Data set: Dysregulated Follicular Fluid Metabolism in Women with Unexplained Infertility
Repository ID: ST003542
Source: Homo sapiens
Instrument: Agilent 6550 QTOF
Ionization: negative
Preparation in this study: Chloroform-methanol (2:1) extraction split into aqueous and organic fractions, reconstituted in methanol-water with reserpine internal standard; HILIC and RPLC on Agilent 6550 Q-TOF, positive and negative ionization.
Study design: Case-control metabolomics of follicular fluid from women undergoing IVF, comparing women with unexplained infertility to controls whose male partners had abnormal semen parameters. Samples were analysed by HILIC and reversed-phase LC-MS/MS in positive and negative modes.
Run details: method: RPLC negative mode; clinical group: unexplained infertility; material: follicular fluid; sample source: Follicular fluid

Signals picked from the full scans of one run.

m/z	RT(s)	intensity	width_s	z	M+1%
182.9824	1212	4.3e2	8	-	-
182.8571	1212	4.2e2	15	-	-
177.8558	1212	4.2e2	4	-	-
170.8291	1213	9.6e2	85	-	-
192.8814	1213	6.4e2	47	-	-
220.9768	1213	4.2e2	5	-	-
128.9930	1213	4.0e2	20	-	-
208.9297	1214	1.2e3	162	-	-
194.9241	1214	8.9e2	26	-	-
210.9449	1214	5.7e2	13	-	-
194.9015	1214	5.3e2	13	-	-
294.9904	1214	3.0e2	11	-	-
268.9081	1215	6.6e2	54	-	-
256.9466	1215	5.3e2	20	-	-
250.8990	1215	4.6e2	20	-	-
176.9939	1215	3.7e2	8	-	-
171.0140	1215	3.2e2	6	-	-
314.8994	1215	2.6e2	11	-	-
162.9935	1216	5.1e2	8	-	-
214.9190	1218	5.0e2	14	-	-
202.8248	1218	4.4e2	15	-	-
176.8299	1219	5.9e2	9	-	-
222.9203	1219	4.5e2	14	-	-
320.7356	1219	3.9e2	12	-	-
176.8541	1219	3.5e2	10	-	-
134.9138	1220	6.9e2	10	-	-
256.7608	1220	5.4e2	11	-	-
130.9646	1220	4.9e2	20	-	-
348.8810	1221	5.9e2	50	-	-
187.8686	1221	4.9e2	23	-	-
310.9074	1221	3.5e2	16	-	-
271.9040	1221	3.2e2	20	-	-
258.8137	1222	5.9e2	17	-	-
178.8504	1223	4.5e2	11	-	-
148.9443	1223	3.9e2	24	-	-
200.9497	1223	3.8e2	19	-	-
208.8399	1223	3.7e2	15	-	-
132.9898	1223	2.5e2	9	-	-
170.9838	1225	6.8e2	55	-	-
168.9852	1225	5.3e2	12	-	-
181.8348	1225	3.0e2	8	-	-
124.8882	1225	3.0e2	16	-	-
264.9882	1226	5.4e2	7	-	-
222.8337	1226	5.4e2	9	-	-
256.7628	1226	5.0e2	22	-	-
146.9841	1226	4.1e2	30	-	-
288.8708	1226	3.3e2	16	-	-
214.9878	1226	3.2e2	9	-	-
140.9501	1226	2.7e2	5	-	-
356.9133	1227	5.0e2	13	-	-
214.9215	1227	4.6e2	9	-	-
268.9796	1227	4.4e2	20	-	-
271.0174	1227	4.4e2	8	-	-
196.9807	1227	4.3e2	9	-	-
208.9992	1227	3.7e2	13	-	-
126.9995	1227	3.4e2	8	-	-
180.9846	1229	1.1e3	20	-	-
263.8457	1229	6.6e2	72	-	-
115.9172	1229	4.0e2	14	-	-
179.8536	1229	3.5e2	16	-	-
323.0080	1229	2.6e2	9	-	-
160.9115	1230	7.4e2	31	-	-
162.9975	1230	6.3e2	24	-	-
308.9917	1230	4.5e2	28	-	-
248.9915	1230	3.5e2	13	-	-
358.9892	1230	3.2e2	9	-	-
334.9885	1230	3.0e2	16	-	-
216.9863	1231	5.3e2	31	-	-
202.8234	1231	4.8e2	23	-	-
281.2394	1231	3.8e2	19	-	-
210.8373	1232	4.9e2	25	-	-
114.9284	1232	4.2e2	11	-	-
206.8173	1232	2.4e2	9	-	-
331.9139	1233	6.2e2	25	-	-
170.8824	1233	4.6e2	17	-	-
258.9953	1233	4.2e2	8	-	-
212.8525	1233	4.1e2	19	-	-
326.9851	1233	3.1e2	11	-	-
154.9444	1234	1.5e3	7	-	-
222.8400	1234	7.0e2	41	-	-
252.9879	1234	3.9e2	9	-	-
178.9741	1235	8.5e2	29	-	-
194.9020	1235	8.4e2	13	-	-
228.9861	1235	5.4e2	19	-	-
177.8549	1235	5.3e2	23	-	-
312.9029	1235	5.2e2	18	-	-
190.8863	1235	5.1e2	35	-	-
244.9806	1235	4.3e2	8	-	-
185.8689	1235	4.1e2	7	-	-
310.9067	1235	3.7e2	15	-	-
172.9242	1236	1.3e3	15	-	-
258.7584	1236	5.0e2	14	-	-
186.9947	1237	6.3e2	18	-	-
268.7951	1238	7.4e2	14	-	-
186.8685	1239	7.1e2	18	-	-
224.9921	1239	5.0e2	89	-	-
268.9816	1239	4.9e2	12	-	-
162.9935	1239	4.5e2	5	-	-
331.9157	1239	4.5e2	9	-	-
123.0059	1239	3.1e2	9	-	-
